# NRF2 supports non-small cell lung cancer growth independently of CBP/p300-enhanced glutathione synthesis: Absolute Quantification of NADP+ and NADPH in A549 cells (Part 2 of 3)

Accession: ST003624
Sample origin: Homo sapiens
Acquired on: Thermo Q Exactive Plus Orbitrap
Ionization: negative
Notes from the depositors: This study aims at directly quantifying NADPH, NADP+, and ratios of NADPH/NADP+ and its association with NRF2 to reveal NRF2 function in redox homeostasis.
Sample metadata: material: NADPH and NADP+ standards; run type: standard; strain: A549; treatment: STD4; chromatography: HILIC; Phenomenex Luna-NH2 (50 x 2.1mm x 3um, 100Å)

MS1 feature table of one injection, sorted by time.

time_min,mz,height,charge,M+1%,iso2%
3.67,197.910,4.0e4,-,-,-
3.67,446.849,3.7e4,-,-,-
3.67,175.909,3.5e4,-,-,-
3.67,429.837,3.3e4,-,-,-
3.67,376.998,2.7e4,-,-,-
3.68,141.012,3.1e5,-,-,-
3.68,270.889,2.1e5,-,-,-
3.68,194.897,1.2e5,-,-,-
3.68,290.894,8.8e4,-,-,-
3.68,216.985,7.0e4,-,-,-
3.68,116.924,6.7e4,-,-,-
3.68,178.893,6.4e4,-,-,-
3.68,368.871,5.6e4,-,-,-
3.68,194.891,2.6e4,-,-,-
3.68,117.929,1.0e6,-,-,-
3.69,172.081,2.9e4,-,-,-
3.69,76.970,3.2e5,-,-,-
3.69,196.910,2.1e5,-,-,-
3.69,216.982,4.8e4,-,-,-
3.69,271.889,3.0e4,-,-,-
3.69,272.899,2.9e4,-,-,-
3.69,275.887,2.9e4,-,-,-
3.70,195.030,1.3e5,-,-,-
3.70,74.025,3.1e4,-,-,-
3.71,61.988,1.3e6,-,-,-
3.71,117.929,9.2e5,-,-,-
3.71,141.012,3.1e5,-,-,-
3.71,173.962,3.6e4,-,-,-
3.71,172.081,2.8e4,-,-,-
3.71,181.014,4.3e5,-,-,-
3.71,93.035,1.3e5,-,-,-
3.71,149.046,2.6e4,-,-,-
3.72,172.966,8.0e4,-,-,-
3.73,216.986,5.6e4,-,-,-
3.74,61.988,1.3e6,-,-,-
3.74,141.012,3.1e5,-,-,-
3.75,107.051,5.2e4,-,-,-
3.75,172.081,3.0e4,-,-,-
3.75,216.972,2.8e4,-,-,-
3.76,172.096,2.6e4,-,-,-
3.77,94.981,1.1e6,-,-,-
3.77,175.043,9.8e5,-,-,-
3.77,76.970,3.3e5,-,-,-
3.77,172.950,8.6e4,-,-,-
3.77,172.966,7.7e4,-,-,-
3.77,151.040,2.7e4,-,-,-
3.78,61.988,1.3e6,-,-,-
3.78,68.996,1.2e5,-,-,-
3.78,614.985,4.5e4,-,-,-
3.78,232.967,3.1e4,-,-,-
3.79,141.028,3.7e4,-,-,-
3.79,217.023,3.6e4,-,-,-
3.81,94.981,1.1e6,-,-,-
3.81,154.941,1.5e5,-,-,-
3.81,216.979,2.9e4,-,-,-
3.82,156.944,1.2e6,-,-,-
3.82,76.970,3.4e5,-,-,-
3.82,173.962,3.9e4,-,-,-
3.83,172.966,8.5e4,-,-,-
3.83,295.888,2.8e4,-,-,-
3.83,141.013,2.9e5,-,-,-
3.85,156.057,3.8e5,-,-,-
3.85,216.983,4.7e4,-,-,-
3.86,61.988,1.2e6,-,-,-
3.86,94.981,1.1e6,-,-,-
3.86,76.970,3.1e5,-,-,-
3.87,217.027,2.8e4,-,-,-
3.88,155.002,3.6e5,-,-,-
3.88,232.937,3.0e4,-,-,-
3.89,94.981,1.2e6,-,-,-
3.89,73.030,4.2e5,-,-,-
3.89,141.030,3.5e4,-,-,-
3.90,137.025,4.4e4,-,-,-
3.90,259.921,3.7e4,-,-,-
3.91,142.020,1.5e6,-,-,-
3.91,141.028,3.9e4,-,-,-
3.91,217.023,3.7e4,-,-,-
3.91,217.072,3.4e4,-,-,-
3.91,141.035,3.1e4,-,-,-
3.91,508.813,3.0e4,-,-,-
3.92,156.944,1.3e6,-,-,-
3.92,141.005,3.6e4,-,-,-
3.92,172.969,3.4e4,-,-,-
3.92,299.014,2.7e4,-,-,-
3.92,172.965,7.9e4,-,-,-
3.92,216.978,2.7e4,-,-,-
3.92,272.922,2.7e4,-,-,-
3.93,191.020,1.5e5,-,-,-
3.93,141.032,3.6e4,-,-,-
3.93,217.033,2.7e4,-,-,-
3.94,141.013,2.7e5,-,-,-
3.95,172.952,7.5e4,-,-,-
3.96,73.030,4.2e5,1,5,-
3.96,142.020,1.5e6,-,-,-
3.97,94.981,1.1e6,-,-,-
3.97,76.970,3.2e5,-,-,-
3.97,203.056,5.8e4,-,-,-
3.97,189.041,1.8e5,1,8,-
3.98,172.966,8.2e4,-,-,-
3.99,155.951,4.4e4,-,-,-
